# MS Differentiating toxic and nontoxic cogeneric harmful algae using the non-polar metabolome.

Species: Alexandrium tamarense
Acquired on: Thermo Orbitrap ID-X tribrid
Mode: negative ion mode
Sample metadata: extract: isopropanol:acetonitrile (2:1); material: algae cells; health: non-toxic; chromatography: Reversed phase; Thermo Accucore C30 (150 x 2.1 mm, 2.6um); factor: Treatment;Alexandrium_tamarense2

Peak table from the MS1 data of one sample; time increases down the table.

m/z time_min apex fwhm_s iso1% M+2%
1071.701 6.90 1.3e5 4 82 -
1132.769 6.90 1.3e5 4 - -
880.712 6.91 3.8e5 6 - -
952.738 6.91 1.6e5 4 57 -
1210.858 6.92 2.8e5 3 76 39
728.641 6.92 1.1e5 3 - -
915.730 6.92 1.1e5 3 51 -
761.739 6.92 1.1e5 14 - -
859.751 6.93 1.7e5 4 63 -
170.833 6.93 1.2e5 7 - -
928.697 6.93 1.2e5 6 51 -
1417.933 6.93 1.2e5 9 - -
1012.761 6.93 1.2e5 3 60 -
1073.836 6.94 3.1e5 4 72 25
1031.745 6.94 2.8e5 3 55 -
959.699 6.94 1.8e5 6 84 -
1692.425 6.94 1.6e5 3 105 87
723.578 6.94 1.4e5 3 - -
869.559 6.94 1.3e5 4 56 -
697.579 6.94 1.3e5 3 - -
1236.873 6.95 5.5e5 3 69 30
1222.909 6.95 1.9e5 4 89 39
1052.791 6.95 1.6e5 7 - -
1051.834 6.95 1.4e5 8 80 38
927.694 6.96 1.9e5 5 - -
885.767 6.96 1.6e5 3 72 -
953.710 6.97 2.6e5 6 88 -
248.961 6.97 1.3e5 6 - -
985.714 6.97 1.7e5 7 61 -
940.738 6.97 1.1e5 2 73 -
752.641 6.98 1.4e5 3 - -
956.742 6.98 1.1e5 4 52 -
1262.940 6.99 1.7e5 3 70 32
979.725 6.99 1.7e5 10 66 -
1003.746 6.99 1.6e5 3 49 -
1014.775 7.00 1.5e5 3 66 -
1766.444 7.00 1.4e5 3 102 107
829.693 7.00 1.2e5 4 55 -
1036.783 7.00 1.1e5 4 79 -
1537.901 7.01 4.8e5 3 90 49
944.736 7.01 2.8e5 4 68 25
993.762 7.01 2.4e5 4 57 -
1377.857 7.01 1.2e5 3 81 -
967.746 7.02 1.1e5 3 54 -
1121.750 7.03 4.0e5 4 74 28
1094.838 7.04 2.4e5 4 - -
1185.784 7.04 2.0e5 3 76 -
945.683 7.05 3.2e5 3 77 29
748.403 7.05 2.0e5 3 34 -
831.709 7.05 1.5e5 4 62 -
975.751 7.06 1.6e5 4 82 -
924.730 7.06 1.3e5 5 83 -
1131.776 7.06 1.2e5 3 88 -
1028.791 7.07 4.9e5 4 61 27
1105.793 7.07 2.6e5 3 66 -
1147.766 7.07 1.6e5 4 76 -
1840.462 7.07 1.4e5 4 - -
949.736 7.07 1.4e5 3 40 -
1273.812 7.07 1.3e5 3 71 -
1231.840 7.08 2.6e5 3 66 38
1122.794 7.08 1.1e5 3 76 -
1099.732 7.09 1.2e5 3 - -
954.754 7.09 1.1e5 4 75 -
1009.712 7.09 1.8e5 4 48 -
1841.461 7.09 1.4e5 3 117 94
983.697 7.09 1.3e5 6 55 -
958.751 7.09 1.3e5 4 69 -
1057.760 7.09 1.1e5 2 50 -
1034.789 7.10 4.7e5 3 67 24
789.771 7.10 1.5e5 9 63 -
1111.768 7.10 1.1e5 3 100 -
1259.851 7.11 1.2e5 8 91 -
931.725 7.12 1.4e5 3 88 -
933.756 7.13 3.0e5 4 66 21
926.746 7.13 2.7e5 3 63 24
609.594 7.13 2.4e5 3 39 -
759.760 7.13 2.3e5 11 64 -
712.578 7.13 1.8e5 3 - -
881.724 7.13 1.5e5 4 48 -
1107.788 7.13 1.1e5 8 87 -
887.783 7.14 2.1e5 4 67 19
1060.804 7.14 1.4e5 4 63 -
957.725 7.14 1.3e5 6 60 -
944.735 7.15 1.2e5 4 87 -
1060.768 7.16 3.8e5 4 70 24
1148.810 7.16 1.5e5 8 85 -
1162.826 7.16 1.4e5 3 82 -
913.798 7.17 1.6e5 4 63 -
1565.931 7.18 3.0e5 3 98 70
981.741 7.20 4.3e5 7 - -
955.725 7.20 1.8e5 7 55 -
922.402 7.22 5.0e5 4 45 12
158.975 7.22 3.7e5 4 - -
982.744 7.22 2.9e5 7 31 -
1108.854 7.22 2.5e5 3 66 27
1465.900 7.23 1.6e5 4 82 44
257.052 7.24 1.2e5 7 - -
928.762 7.25 1.6e5 4 72 -
1624.150 7.27 2.6e5 4 95 57
1056.822 7.27 1.8e5 4 64 29
